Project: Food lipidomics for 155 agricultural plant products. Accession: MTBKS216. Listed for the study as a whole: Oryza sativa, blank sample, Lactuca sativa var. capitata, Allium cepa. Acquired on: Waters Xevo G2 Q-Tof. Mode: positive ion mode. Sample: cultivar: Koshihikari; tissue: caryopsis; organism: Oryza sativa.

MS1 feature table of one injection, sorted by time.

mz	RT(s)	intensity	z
624.5148	245	6.8e2	-
393.2792	246	1.2e3	-
209.1154	246	9.0e2	-
262.1636	246	7.5e2	-
795.5787	247	1.8e3	-
770.5646	248	1.5e3	1
173.0791	248	7.8e2	-
791.5255	250	1.3e3	-
171.1444	250	1.3e3	-
155.1082	250	9.7e2	-
171.1007	250	9.5e2	-
288.1775	250	7.0e2	-
139.0379	250	6.4e2	-
439.3942	251	1.5e3	-
429.3753	251	1.4e3	-
749.5202	251	1.1e3	-
201.1122	251	8.5e2	-
207.1522	251	7.6e2	-
225.1111	251	6.5e2	-
213.1111	252	8.9e2	-
153.0917	252	6.3e2	-
179.1055	252	6.2e2	-
740.5369	253	1.6e3	-
690.5123	253	1.5e3	-
255.1583	253	1.4e3	-
941.6277	253	1.2e3	-
245.1362	253	1.1e3	-
762.5993	253	6.2e2	-
812.6058	253	1.2e3	-
274.1637	253	7.2e2	-
770.5777	253	6.0e2	-
580.5330	254	1.6e3	1
269.2452	254	7.6e2	-
762.5620	255	1.3e3	-
190.9571	255	1.1e3	-
171.1403	255	7.0e2	-
409.3815	256	1.7e3	-
444.4195	256	1.3e3	-
229.1380	256	1.3e3	-
743.5804	256	1.3e3	-
416.3771	256	9.1e2	-
121.1197	258	9.7e2	-
904.5437	258	6.4e2	-
149.9288	260	1.6e3	-
420.3132	263	1.4e3	-
167.1059	263	1.0e3	-
428.3921	263	6.5e2	-
227.1302	265	1.6e3	-
811.6088	265	6.3e2	-
170.1260	266	1.8e3	-
777.5519	266	1.7e3	-
267.1471	266	1.2e3	-
399.3466	266	1.0e3	-
157.0864	266	9.0e2	-
139.0757	266	6.3e2	-
774.5926	268	9.1e2	-
225.1095	268	7.5e2	-
123.0841	269	7.3e2	-
205.0914	270	6.0e2	-
962.6761	272	1.8e3	-
444.4103	272	1.7e3	-
111.0823	272	9.8e2	-
213.1524	273	6.3e2	-
796.5716	273	6.3e2	-
103.1121	274	8.5e2	-
269.1395	276	8.7e2	-
139.0508	277	7.4e2	-
803.5630	278	1.4e3	-
195.1185	278	9.1e2	-
185.1144	278	9.0e2	-
209.1160	278	7.1e2	-
144.9821	278	6.5e2	-
748.5908	279	1.4e3	-
127.0745	279	8.2e2	-
746.5575	281	1.8e3	-
251.1766	281	1.3e3	-
279.2321	281	1.2e3	-
794.6099	281	7.9e2	-
673.5499	283	1.6e3	-
383.3686	283	8.1e2	-
255.1619	283	6.1e2	-
381.3519	284	1.9e3	-
646.5386	284	1.3e3	-
758.5624	285	1.1e3	-
241.1467	285	8.5e2	-
255.1257	285	6.0e2	-
183.1028	287	1.6e3	-
540.5364	287	9.1e2	-
615.5024	287	8.3e2	-
782.5778	287	8.2e2	-
257.1343	287	7.6e2	-
288.1816	287	7.5e2	-
183.0995	288	1.2e3	-
197.1188	288	9.8e2	-
185.1179	288	9.1e2	-
449.3383	288	6.4e2	-
253.1464	288	6.3e2	-
155.1101	288	1.3e3	-
171.1004	288	8.1e2	-
223.1359	288	7.7e2	-
267.1524	288	7.5e2	-
255.1572	288	7.5e2	-
445.3743	288	7.1e2	-
770.5760	288	6.7e2	-
274.1675	288	6.6e2	-
225.1127	288	6.4e2	-
211.1320	289	1.6e3	-
129.1058	289	9.7e2	-
754.6408	289	9.6e2	-
169.1222	289	7.2e2	-
244.1560	289	6.7e2	-
119.0853	289	6.6e2	-
774.6147	290	9.6e2	-
215.1269	290	8.6e2	-
193.1380	290	7.8e2	-
371.3131	290	7.3e2	-
137.0972	290	6.4e2	-
187.0978	290	9.6e2	-
102.0906	290	8.9e2	-
237.1483	290	8.2e2	-
397.3815	290	8.1e2	-
213.1530	290	8.1e2	-
754.6121	290	8.0e2	-
584.5186	290	7.8e2	-
424.4006	290	6.7e2	-
274.1636	290	6.5e2	-
382.3496	290	6.1e2	-
209.1146	291	9.3e2	-
123.0793	291	8.4e2	-
763.5985	291	8.0e2	-
260.1500	291	7.3e2	-
195.1362	291	7.2e2	-
165.0924	291	1.2e3	-
227.1953	291	1.0e3	-
430.3772	291	9.3e2	-
157.0895	291	7.4e2	-
590.4256	291	6.1e2	-
429.3719	292	1.8e3	-
129.1022	292	1.3e3	-
229.1436	292	7.6e2	-
420.3164	292	1.2e3	-
762.5826	292	1.1e3	-
157.0846	292	9.2e2	-
794.6152	292	6.1e2	-
413.2664	292	5.9e2	-
772.6393	293	1.1e3	-
610.5372	293	8.5e2	-
299.2692	294	7.1e2	-
217.1956	295	1.7e3	-
1192.8490	295	1.0e3	-
810.5860	295	1.0e3	-
205.1966	295	9.1e2	-
149.1316	295	7.6e2	-
225.1095	295	7.3e2	-
111.0790	295	6.3e2	-
369.3471	296	8.9e2	-
181.1185	296	7.7e2	-
444.4054	296	7.4e2	-
167.1073	296	7.2e2	-
433.3268	296	6.8e2	-
213.1126	297	1.1e3	-
629.4549	297	1.0e3	-
429.3798	297	9.1e2	-
690.5095	297	7.2e2	-
690.5799	299	7.0e2	-
130.1588	299	6.7e2	-
269.2486	299	6.5e2	-
153.0911	299	6.0e2	-
750.6259	300	1.8e3	1
758.5669	300	7.1e2	-
558.5090	302	1.0e3	-
725.4134	302	7.3e2	-
141.0913	302	6.4e2	-
658.4717	302	6.1e2	-
596.5316	303	9.2e2	-
241.1417	303	6.0e2	-
151.0969	304	9.1e2	-
163.1474	306	1.3e3	-
149.1318	306	1.0e3	-
623.5391	306	8.2e2	-
177.0550	306	7.2e2	-
280.1647	306	6.4e2	-
231.2099	308	1.6e3	-
123.1154	308	1.2e3	-
269.1383	308	7.1e2	-
119.0906	308	6.1e2	-
170.1315	310	1.6e3	-
549.4853	310	1.1e3	-
151.1004	310	7.9e2	-
255.1571	310	6.3e2	-
420.3146	312	1.3e3	-
385.3744	312	1.2e3	-
399.3448	312	1.2e3	-
260.1466	312	6.7e2	-
211.1349	313	1.3e3	-
193.1426	313	7.5e2	-
195.0684	315	1.6e3	-
694.5759	315	1.1e3	-
205.0855	315	7.6e2	-
179.1103	315	6.3e2	-
